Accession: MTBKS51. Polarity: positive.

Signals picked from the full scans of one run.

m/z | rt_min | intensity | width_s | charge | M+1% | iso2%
619.572 | 17.11 | 1.9e2 | 6 | - | - | -
605.560 | 17.11 | 1.9e2 | 36 | - | - | -
539.514 | 17.11 | 1.9e2 | 7 | - | - | -
642.574 | 17.11 | 1.8e2 | 4 | - | - | -
504.440 | 17.11 | 1.8e2 | 13 | - | - | -
640.562 | 17.11 | 1.7e2 | 7 | - | - | -
547.484 | 17.11 | 1.7e2 | 12 | - | - | -
510.488 | 17.12 | 2.7e2 | 36 | - | - | -
454.390 | 17.12 | 2.6e2 | 8 | - | - | -
630.575 | 17.12 | 2.3e2 | 58 | - | - | -
540.533 | 17.12 | 2.2e2 | 32 | - | - | -
600.523 | 17.12 | 2.1e2 | 9 | - | - | -
591.545 | 17.12 | 2.0e2 | 17 | - | - | -
670.588 | 17.12 | 1.9e2 | 17 | - | - | -
529.420 | 17.12 | 1.8e2 | 58 | - | - | -
624.620 | 17.12 | 1.8e2 | 17 | - | - | -
581.565 | 17.12 | 1.8e2 | 9 | - | - | -
496.468 | 17.12 | 2.6e2 | 21 | 1 | 41 | -
538.518 | 17.13 | 3.6e2 | 52 | - | - | -
595.575 | 17.13 | 1.9e2 | 4 | - | - | -
531.432 | 17.13 | 1.7e2 | 4 | - | - | -
618.577 | 17.14 | 3.2e2 | 132 | - | - | -
595.583 | 17.14 | 2.1e2 | 16 | - | - | -
607.576 | 17.14 | 2.0e2 | 79 | - | - | -
424.368 | 17.14 | 1.7e2 | 48 | - | - | -
512.508 | 17.14 | 1.7e2 | 13 | - | - | -
561.496 | 17.14 | 1.7e2 | 17 | - | - | -
602.545 | 17.15 | 2.6e2 | 25 | - | - | -
568.562 | 17.15 | 2.4e2 | 42 | - | - | -
650.633 | 17.15 | 2.1e2 | 45 | - | - | -
542.434 | 17.15 | 1.8e2 | 22 | - | - | -
526.520 | 17.16 | 2.2e2 | 62 | - | - | -
577.530 | 17.16 | 2.1e2 | 45 | - | - | -
579.547 | 17.16 | 1.9e2 | 18 | - | - | -
507.450 | 17.16 | 1.7e2 | 29 | - | - | -
622.606 | 17.17 | 3.0e2 | 48 | - | - | -
636.618 | 17.17 | 2.7e2 | 55 | - | - | -
586.511 | 17.17 | 2.2e2 | 7 | - | - | -
540.530 | 17.17 | 2.1e2 | 3 | - | - | -
624.624 | 17.17 | 1.9e2 | 3 | - | - | -
567.549 | 17.17 | 1.9e2 | 43 | - | - | -
571.458 | 17.17 | 1.8e2 | 5 | - | - | -
544.468 | 17.17 | 1.7e2 | 21 | - | - | -
575.507 | 17.17 | 1.6e2 | 7 | - | - | -
656.560 | 17.17 | 2.3e2 | 8 | - | - | -
551.517 | 17.17 | 2.1e2 | 33 | - | - | -
438.384 | 17.17 | 1.9e2 | 38 | - | - | -
609.592 | 17.17 | 1.7e2 | 9 | - | - | -
603.548 | 17.17 | 1.7e2 | 9 | - | - | -
635.612 | 17.18 | 1.7e2 | 3 | - | - | -
594.579 | 17.19 | 3.7e2 | 132 | - | - | -
468.410 | 17.19 | 2.4e2 | 4 | - | - | -
480.440 | 17.19 | 2.1e2 | 40 | - | - | -
764.518 | 17.20 | 4.8e2 | 6 | 1 | 44 | -
604.564 | 17.20 | 3.3e2 | 141 | - | - | -
750.508 | 17.20 | 2.9e2 | 6 | 1 | 65 | -
508.472 | 17.20 | 2.8e2 | 37 | - | - | -
616.560 | 17.20 | 2.8e2 | 75 | 1 | 58 | -
452.403 | 17.20 | 1.8e2 | 18 | - | - | -
708.500 | 17.20 | 1.7e2 | 7 | 1 | 72 | -
582.578 | 17.21 | 2.7e2 | 43 | - | - | -
644.588 | 17.21 | 2.2e2 | 48 | - | - | -
694.481 | 17.21 | 1.8e2 | 7 | 1 | 67 | -
763.500 | 17.22 | 4.5e2 | 5 | - | - | -
580.564 | 17.22 | 3.7e2 | 127 | - | - | -
663.446 | 17.22 | 3.0e2 | 7 | 1 | 45 | 24
518.455 | 17.22 | 2.2e2 | 42 | - | - | -
607.576 | 17.22 | 2.1e2 | 12 | - | - | -
526.422 | 17.22 | 1.9e2 | 19 | - | - | -
525.504 | 17.22 | 1.6e2 | 14 | - | - | -
624.614 | 17.23 | 2.0e2 | 3 | 1 | 39 | -
558.484 | 17.23 | 1.8e2 | 30 | - | - | -
478.426 | 17.23 | 1.8e2 | 73 | - | - | -
571.469 | 17.23 | 1.6e2 | 4 | - | - | -
596.592 | 17.23 | 2.7e2 | 47 | - | - | -
506.457 | 17.23 | 2.5e2 | 55 | - | - | -
656.566 | 17.23 | 2.2e2 | 16 | - | - | -
419.317 | 17.23 | 2.1e2 | 25 | - | - | -
512.505 | 17.23 | 1.8e2 | 37 | 1 | 38 | -
620.593 | 17.24 | 3.6e2 | 92 | - | - | -
632.592 | 17.24 | 2.9e2 | 126 | 1 | 42 | -
570.460 | 17.24 | 2.4e2 | 25 | - | - | -
535.484 | 17.24 | 2.0e2 | 29 | - | - | -
553.529 | 17.24 | 1.8e2 | 5 | - | - | -
684.592 | 17.24 | 1.7e2 | 9 | - | - | -
676.644 | 17.24 | 1.6e2 | 11 | - | - | -
614.512 | 17.25 | 3.0e2 | 8 | - | - | -
556.450 | 17.25 | 1.8e2 | 13 | - | - | -
539.519 | 17.26 | 1.7e2 | 58 | - | - | -
658.611 | 17.26 | 1.6e2 | 18 | - | - | -
698.600 | 17.26 | 1.6e2 | 10 | - | - | -
454.394 | 17.27 | 2.6e2 | 4 | - | - | -
615.508 | 17.27 | 1.9e2 | 14 | - | - | -
624.622 | 17.28 | 2.0e2 | 8 | - | - | -
664.645 | 17.28 | 2.0e2 | 14 | - | - | -
598.523 | 17.28 | 1.7e2 | 8 | - | - | -
658.599 | 17.28 | 1.7e2 | 5 | - | - | -
578.549 | 17.28 | 3.9e2 | 44 | - | - | -
608.592 | 17.28 | 3.4e2 | 135 | - | - | -
686.618 | 17.28 | 1.6e2 | 7 | - | - | -
504.446 | 17.28 | 1.6e2 | 6 | - | - | -
684.188 | 17.29 | 6.4e2 | 8 | 1 | 65 | 50
440.357 | 17.29 | 3.0e2 | 29 | - | - | -
482.428 | 17.31 | 2.8e2 | 4 | - | - | -
570.468 | 17.31 | 2.3e2 | 3 | - | - | -
662.634 | 17.31 | 2.1e2 | 56 | - | - | -
454.391 | 17.32 | 2.5e2 | 9 | - | - | -
563.512 | 17.32 | 1.9e2 | 7 | - | - | -
699.586 | 17.33 | 1.8e2 | 14 | - | - | -
508.468 | 17.34 | 2.8e2 | 5 | - | - | -
549.500 | 17.34 | 2.0e2 | 25 | - | - | -
615.514 | 17.34 | 1.9e2 | 4 | - | - | -
642.575 | 17.34 | 1.7e2 | 7 | - | - | -
581.563 | 17.34 | 1.7e2 | 17 | - | - | -
438.390 | 17.35 | 1.8e2 | 4 | - | - | -
676.653 | 17.35 | 1.6e2 | 10 | - | - | -
593.562 | 17.36 | 2.3e2 | 16 | - | - | -
573.474 | 17.36 | 1.6e2 | 4 | - | - | -
602.551 | 17.38 | 2.4e2 | 4 | - | - | -
438.382 | 17.38 | 1.7e2 | 3 | - | - | -
664.642 | 17.38 | 1.7e2 | 4 | - | - | -
535.491 | 17.38 | 1.7e2 | 10 | - | - | -
633.591 | 17.38 | 1.7e2 | 33 | - | - | -
648.620 | 17.39 | 2.6e2 | 82 | - | - | -
610.604 | 17.39 | 2.4e2 | 24 | - | - | -
650.637 | 17.39 | 2.2e2 | 9 | - | - | -
492.442 | 17.39 | 2.1e2 | 39 | - | - | -
579.547 | 17.39 | 2.1e2 | 18 | - | - | -
556.455 | 17.39 | 1.8e2 | 5 | - | - | -
674.638 | 17.39 | 1.7e2 | 6 | - | - | -
570.459 | 17.40 | 2.4e2 | 7 | - | - | -
537.501 | 17.40 | 2.1e2 | 53 | - | - | -
466.425 | 17.40 | 1.9e2 | 43 | - | - | -
595.586 | 17.40 | 1.6e2 | 11 | - | - | -
634.607 | 17.41 | 3.3e2 | 73 | - | - | -
816.618 | 17.41 | 2.0e2 | 5 | 1 | 57 | -
619.577 | 17.41 | 1.8e2 | 21 | - | - | -
575.516 | 17.41 | 1.7e2 | 19 | - | - | -
510.487 | 17.42 | 2.6e2 | 23 | - | - | -
636.622 | 17.42 | 2.5e2 | 20 | - | - | -
772.595 | 17.43 | 2.7e2 | 5 | 1 | 50 | -
563.516 | 17.43 | 1.9e2 | 7 | - | - | -
624.612 | 17.43 | 1.9e2 | 4 | - | - | -
542.439 | 17.43 | 1.9e2 | 22 | - | - | -
628.559 | 17.43 | 1.8e2 | 10 | - | - | -
626.558 | 17.43 | 1.6e2 | 2 | - | - | -
686.593 | 17.44 | 2.0e2 | 5 | - | - | -
672.618 | 17.44 | 1.7e2 | 21 | - | - | -
601.514 | 17.44 | 1.7e2 | 8 | - | - | -
728.577 | 17.45 | 3.3e2 | 5 | 1 | 45 | -
484.378 | 17.45 | 3.0e2 | 88 | - | - | -
482.431 | 17.45 | 2.7e2 | 4 | - | - | -
565.531 | 17.45 | 2.1e2 | 17 | - | - | -
612.522 | 17.45 | 1.9e2 | 13 | - | - | -
699.584 | 17.45 | 1.9e2 | 4 | - | - | -
621.592 | 17.45 | 1.8e2 | 32 | - | - | -
553.530 | 17.45 | 1.7e2 | 10 | - | - | -
526.424 | 17.45 | 1.6e2 | 6 | - | - | -
519.446 | 17.45 | 1.6e2 | 3 | - | - | -
593.563 | 17.46 | 2.0e2 | 13 | - | - | -
615.522 | 17.46 | 1.7e2 | 7 | - | - | -
530.456 | 17.46 | 1.6e2 | 10 | - | - | -
589.524 | 17.47 | 1.6e2 | 5 | - | - | -
575.521 | 17.47 | 1.6e2 | 5 | - | - | -
684.554 | 17.48 | 3.7e2 | 2 | - | - | -
609.595 | 17.48 | 1.8e2 | 30 | - | - | -
530.450 | 17.48 | 1.7e2 | 66 | - | - | -
482.453 | 17.49 | 1.9e2 | 3 | - | - | -
396.334 | 17.49 | 1.8e2 | 38 | - | - | -
685.566 | 17.49 | 1.8e2 | 7 | - | - | -
558.484 | 17.49 | 1.8e2 | 9 | - | - | -
640.534 | 17.50 | 3.4e2 | 7 | 1 | 54 | -
468.417 | 17.50 | 2.3e2 | 8 | - | - | -
656.567 | 17.50 | 2.1e2 | 16 | - | - | -
635.607 | 17.50 | 1.7e2 | 35 | - | - | -
498.394 | 17.50 | 1.6e2 | 17 | - | - | -
570.466 | 17.50 | 2.4e2 | 12 | - | - | -
563.507 | 17.50 | 2.0e2 | 7 | - | - | -
596.500 | 17.51 | 2.7e2 | 4 | 1 | 57 | -
546.491 | 17.51 | 2.4e2 | 6 | - | - | -
540.532 | 17.52 | 2.3e2 | 28 | - | - | -
699.589 | 17.52 | 1.6e2 | 8 | - | - | -
686.620 | 17.52 | 1.6e2 | 10 | - | - | -
646.606 | 17.53 | 2.4e2 | 46 | - | - | -
644.582 | 17.53 | 2.1e2 | 8 | - | - | -
595.580 | 17.53 | 1.8e2 | 16 | - | - | -
507.455 | 17.53 | 1.7e2 | 9 | - | - | -
482.434 | 17.54 | 2.8e2 | 3 | - | - | -
614.514 | 17.54 | 2.7e2 | 21 | - | - | -
554.547 | 17.54 | 2.4e2 | 45 | 1 | 33 | -
601.493 | 17.54 | 1.9e2 | 3 | - | - | -
558.481 | 17.54 | 1.8e2 | 17 | - | - | -
513.408 | 17.54 | 1.7e2 | 14 | - | - | -
566.546 | 17.55 | 3.7e2 | 17 | - | - | -
508.471 | 17.55 | 3.5e2 | 35 | 1 | 52 | -
464.411 | 17.55 | 1.8e2 | 60 | - | - | -
622.607 | 17.56 | 3.2e2 | 20 | - | - | -
478.429 | 17.56 | 2.0e2 | 21 | - | - | -
535.485 | 17.56 | 1.8e2 | 4 | - | - | -
479.425 | 17.56 | 1.6e2 | 21 | - | - | -
600.514 | 17.56 | 2.2e2 | 5 | - | - | -
664.650 | 17.56 | 1.9e2 | 34 | - | - | -
619.573 | 17.56 | 1.7e2 | 3 | - | - | -
551.514 | 17.57 | 1.9e2 | 11 | - | - | -
601.503 | 17.57 | 1.9e2 | 2 | - | - | -
575.509 | 17.57 | 1.9e2 | 10 | - | - | -
454.374 | 17.57 | 1.7e2 | 4 | - | - | -
552.527 | 17.58 | 3.9e2 | 11 | - | - | -
579.546 | 17.58 | 1.9e2 | 7 | - | - | -
526.418 | 17.58 | 1.7e2 | 16 | - | - | -
531.435 | 17.59 | 1.9e2 | 6 | - | - | -
670.582 | 17.59 | 1.9e2 | 9 | - | - | -
612.525 | 17.59 | 1.6e2 | 2 | - | - | -
102.128 | 17.60 | 2.0e2 | 91 | - | - | -
776.211 | 17.61 | 2.2e2 | 4 | - | - | -
357.257 | 17.61 | 2.1e2 | 21 | - | - | -
777.214 | 17.61 | 1.8e2 | 3 | - | - | -
401.282 | 17.62 | 2.6e2 | 47 | - | - | -
445.310 | 17.62 | 2.2e2 | 6 | - | - | -
672.615 | 17.62 | 1.6e2 | 11 | 1 | 62 | -
674.630 | 17.63 | 1.8e2 | 28 | - | - | -
678.656 | 17.63 | 1.6e2 | 14 | - | - | -
628.551 | 17.64 | 1.8e2 | 6 | - | - | -
586.504 | 17.66 | 2.4e2 | 4 | - | - | -
556.461 | 17.66 | 2.0e2 | 5 | - | - | -
699.495 | 17.66 | 2.6e2 | 4 | - | - | -
670.574 | 17.67 | 1.9e2 | 5 | - | - | -
504.440 | 17.67 | 1.9e2 | 30 | - | - | -
410.349 | 17.68 | 2.2e2 | 80 | - | - | -
591.552 | 17.68 | 1.7e2 | 5 | - | - | -
634.612 | 17.69 | 2.7e2 | 3 | - | - | -
610.607 | 17.69 | 2.4e2 | 26 | 1 | 46 | -
700.524 | 17.69 | 1.7e2 | 9 | - | - | -
452.406 | 17.70 | 2.0e2 | 33 | - | - | -
533.468 | 17.70 | 1.8e2 | 70 | - | - | -
550.519 | 17.71 | 3.7e2 | 96 | - | - | -
605.558 | 17.71 | 1.8e2 | 9 | - | - | -
509.472 | 17.71 | 1.7e2 | 10 | - | - | -
581.558 | 17.71 | 1.7e2 | 2 | - | - | -
680.634 | 17.71 | 1.7e2 | 4 | - | - | -
525.499 | 17.71 | 1.7e2 | 8 | - | - | -
478.427 | 17.72 | 1.9e2 | 7 | - | - | -
676.643 | 17.72 | 1.8e2 | 25 | - | - | -
542.431 | 17.72 | 1.8e2 | 4 | - | - | -
560.502 | 17.72 | 2.6e2 | 95 | - | - | -
494.454 | 17.72 | 2.4e2 | 10 | - | - | -
650.633 | 17.72 | 2.2e2 | 20 | 1 | 45 | -
579.547 | 17.72 | 2.2e2 | 5 | - | - | -
529.429 | 17.72 | 2.1e2 | 5 | - | - | -
615.518 | 17.72 | 1.9e2 | 11 | - | - | -
522.487 | 17.73 | 3.2e2 | 13 | - | - | -
496.469 | 17.73 | 2.2e2 | 13 | - | - | -
556.455 | 17.73 | 1.9e2 | 6 | - | - | -
662.638 | 17.73 | 1.9e2 | 17 | - | - | -
593.557 | 17.73 | 1.9e2 | 9 | - | - | -
586.510 | 17.73 | 1.9e2 | 5 | - | - | -
547.484 | 17.73 | 1.8e2 | 33 | - | - | -
498.393 | 17.73 | 1.8e2 | 5 | - | - | -
548.503 | 17.74 | 3.2e2 | 29 | - | - | -
636.624 | 17.74 | 2.4e2 | 11 | - | - | -
600.511 | 17.74 | 2.3e2 | 4 | - | - | -
521.469 | 17.74 | 2.1e2 | 30 | - | - | -
549.500 | 17.74 | 2.1e2 | 14 | - | - | -
624.625 | 17.74 | 1.9e2 | 6 | 1 | 40 | -
544.468 | 17.74 | 1.7e2 | 24 | - | - | -
465.406 | 17.74 | 1.6e2 | 36 | - | - | -
552.535 | 17.75 | 3.4e2 | 7 | 1 | 47 | -
482.433 | 17.75 | 2.7e2 | 7 | - | - | -
507.451 | 17.75 | 1.8e2 | 11 | - | - | -
670.585 | 17.75 | 1.7e2 | 3 | - | - | -
491.423 | 17.75 | 1.6e2 | 22 | - | - | -
536.506 | 17.76 | 3.1e2 | 8 | - | - | -
534.488 | 17.76 | 2.9e2 | 31 | - | - | -
622.610 | 17.76 | 2.9e2 | 6 | - | - | -
660.621 | 17.76 | 2.2e2 | 50 | - | - | -
565.533 | 17.76 | 2.2e2 | 13 | - | - | -
642.563 | 17.76 | 2.0e2 | 23 | - | - | -
621.588 | 17.76 | 1.9e2 | 17 | - | - | -
531.444 | 17.76 | 1.9e2 | 6 | - | - | -
519.449 | 17.76 | 1.8e2 | 16 | - | - | -
561.499 | 17.76 | 1.7e2 | 32 | - | - | -
619.577 | 17.76 | 1.7e2 | 11 | - | - | -
537.498 | 17.76 | 1.7e2 | 5 | - | - | -
581.567 | 17.76 | 1.6e2 | 4 | - | - | -
568.562 | 17.77 | 2.3e2 | 14 | - | - | -
563.515 | 17.77 | 2.0e2 | 19 | - | - | -
593.567 | 17.77 | 1.9e2 | 7 | - | - | -
529.422 | 17.77 | 1.9e2 | 4 | - | - | -
603.542 | 17.77 | 1.7e2 | 9 | - | - | -
490.424 | 17.77 | 1.7e2 | 38 | - | - | -
658.603 | 17.77 | 1.6e2 | 4 | - | - | -
454.389 | 17.77 | 2.9e2 | 7 | - | - | -
440.357 | 17.77 | 2.4e2 | 3 | - | - | -
551.510 | 17.77 | 2.4e2 | 4 | - | - | -
644.589 | 17.77 | 2.2e2 | 14 | - | - | -
591.546 | 17.77 | 2.1e2 | 30 | - | - | -
573.474 | 17.77 | 1.9e2 | 6 | - | - | -
607.571 | 17.77 | 1.9e2 | 6 | - | - | -
684.591 | 17.77 | 1.8e2 | 11 | - | - | -
664.644 | 17.77 | 1.7e2 | 3 | - | - | -
575.515 | 17.77 | 1.6e2 | 9 | - | - | -
656.573 | 17.78 | 2.0e2 | 5 | - | - | -
605.565 | 17.78 | 1.9e2 | 4 | - | - | -
535.484 | 17.78 | 1.9e2 | 10 | - | - | -
517.430 | 17.78 | 1.7e2 | 11 | - | - | -
493.438 | 17.78 | 1.7e2 | 43 | - | - | -
545.466 | 17.78 | 1.6e2 | 5 | - | - | -
144.981 | 17.79 | 5.7e2 | 16 | - | - | -
146.981 | 17.79 | 3.6e2 | 15 | - | - | -
103.958 | 17.79 | 2.6e2 | 5 | - | - | -
527.837 | 17.79 | 2.5e2 | 3 | 1 | 39 | -
486.814 | 17.80 | 4.3e2 | 3 | - | - | -
490.805 | 17.81 | 1.6e3 | 2 | - | - | -
336.871 | 17.81 | 7.0e2 | 2 | - | - | -
449.785 | 17.81 | 6.3e2 | 2 | 1 | 27 | -
494.804 | 17.81 | 5.7e2 | 2 | - | - | -
467.793 | 17.81 | 5.6e2 | 2 | - | - | -
488.814 | 17.81 | 3.7e2 | 3 | - | - | -
573.684 | 17.81 | 2.0e2 | 2 | - | - | -
338.870 | 17.82 | 6.8e2 | 2 | - | - | -
190.981 | 17.82 | 6.6e2 | 2 | - | - | -
102.509 | 17.82 | 6.2e2 | 2 | - | - | -
112.018 | 17.82 | 4.6e2 | 3 | - | - | -
103.509 | 17.82 | 4.2e2 | 2 | - | - | -
192.979 | 17.82 | 4.1e2 | 2 | - | - | -
123.959 | 17.82 | 3.4e2 | 2 | - | - | -
139.990 | 17.82 | 3.3e2 | 2 | - | - | -
304.881 | 17.82 | 3.0e2 | 3 | - | - | -
104.509 | 17.82 | 3.0e2 | 2 | - | - | -
140.999 | 17.82 | 2.3e2 | 2 | - | - | -
453.784 | 17.82 | 2.1e2 | 2 | - | - | -
109.963 | 17.82 | 1.9e2 | 2 | - | - | -
139.926 | 17.83 | 5.8e2 | 3 | - | - | -
180.954 | 17.83 | 5.3e2 | 3 | - | - | -
141.923 | 17.83 | 5.0e2 | 3 | - | - | -
143.923 | 17.83 | 3.8e2 | 2 | - | - | -
285.855 | 17.83 | 2.6e2 | 4 | - | - | -
144.986 | 17.83 | 2.0e2 | 4 | - | - | -
223.990 | 17.83 | 2.7e2 | 4 | - | - | -
131.932 | 17.84 | 3.9e2 | 3 | - | - | -
133.931 | 17.84 | 1.8e2 | 3 | - | - | -
158.961 | 17.88 | 7.2e2 | 19 | - | - | -
149.955 | 17.88 | 3.3e2 | 10 | - | - | -
182.984 | 17.88 | 6.3e2 | 14 | - | - | -
110.018 | 17.88 | 4.8e2 | 15 | - | - | -
151.954 | 17.89 | 2.0e2 | 9 | - | - | -
299.891 | 17.90 | 2.0e2 | 5 | - | - | -
128.953 | 17.92 | 2.6e2 | 18 | - | - | -
295.882 | 17.92 | 2.3e2 | 10 | - | - | -
159.971 | 17.94 | 1.9e2 | 21 | 1 | 14 | -
299.894 | 17.94 | 1.6e2 | 8 | - | - | -
258.884 | 17.95 | 3.7e2 | 17 | - | - | -
154.990 | 17.96 | 4.9e2 | 16 | - | - | -
130.968 | 17.96 | 3.8e2 | 21 | - | - | -
111.978 | 17.96 | 2.1e2 | 12 | - | - | -
113.960 | 17.97 | 8.4e2 | 27 | - | - | -
139.967 | 17.97 | 1.7e2 | 19 | - | - | -
287.886 | 17.98 | 4.8e2 | 12 | 1 | 17 | -
141.955 | 17.99 | 9.7e2 | 36 | - | - | -
246.863 | 18.05 | 3.1e2 | 16 | 1 | 11 | -
